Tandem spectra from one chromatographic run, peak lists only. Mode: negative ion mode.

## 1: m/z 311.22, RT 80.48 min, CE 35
182.99/100.0  183.99/30.2  197.14/6.1  198.10/5.0  249.32/13.1  267.23/14.5  269.38/13.7  283.27/6.5  293.25/99.7  311.35/15.5

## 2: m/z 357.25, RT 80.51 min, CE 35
229.26/3.3  243.24/4.8  311.17/3.6  323.30/8.1  339.24/100.0  341.27/8.5

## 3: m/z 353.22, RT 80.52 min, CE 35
171.00/4.3  255.09/3.2  259.22/13.2  307.29/3.9  317.22/4.3  325.47/3.3  335.29/100.0  337.20/21.3

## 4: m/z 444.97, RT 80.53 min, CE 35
381.01/100.0  383.18/3.7  399.49/4.4  409.32/4.9  426.32/11.5  427.33/7.3

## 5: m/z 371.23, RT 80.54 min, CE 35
173.25/5.0  307.45/4.0  311.33/9.2  313.17/5.5  325.12/3.8  327.06/8.3  335.45/7.0  339.38/7.4  353.26/100.0  355.40/8.1

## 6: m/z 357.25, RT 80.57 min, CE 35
229.05/3.3  285.39/4.0  311.02/5.3  313.42/3.9  323.30/9.1  339.33/100.0  341.33/10.2

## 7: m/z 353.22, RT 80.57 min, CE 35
182.99/3.7  217.22/3.9  257.22/3.6  259.32/19.1  305.30/3.5  307.21/3.8  309.40/11.2  335.27/100.0  336.43/4.2  337.39/23.0

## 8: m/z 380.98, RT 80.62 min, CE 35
118.99/40.7  169.02/16.7  231.01/18.9  297.18/23.5  337.20/41.8  345.25/18.0  362.31/43.8  363.33/100.0  371.71/21.3  381.02/21.9

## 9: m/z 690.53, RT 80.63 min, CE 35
485.45/23.4  534.92/31.0  622.29/57.3  643.96/67.0  655.73/36.5  671.87/46.8  672.74/92.9  673.66/33.4  682.04/100.0  690.71/20.3

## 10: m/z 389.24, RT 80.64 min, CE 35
167.07/8.9  205.12/27.2  342.77/12.3  343.43/17.7  345.40/12.6  347.31/13.0  370.63/18.2  371.37/100.0  372.58/13.2  373.39/15.1

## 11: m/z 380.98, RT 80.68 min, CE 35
118.96/47.8  231.14/26.4  299.00/19.8  313.18/27.3  333.52/24.6  336.62/39.3  337.30/100.0  339.13/33.7  341.02/21.3  362.84/38.1

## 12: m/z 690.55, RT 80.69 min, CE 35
318.98/24.9  392.87/19.8  550.39/31.1  582.21/15.3  611.10/37.4  628.49/26.0  644.50/24.0  672.31/100.0  673.47/48.7  675.67/16.1

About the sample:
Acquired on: LTQ-FT (Thermo Fisher Scientific)
This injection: blank injection
Dataset: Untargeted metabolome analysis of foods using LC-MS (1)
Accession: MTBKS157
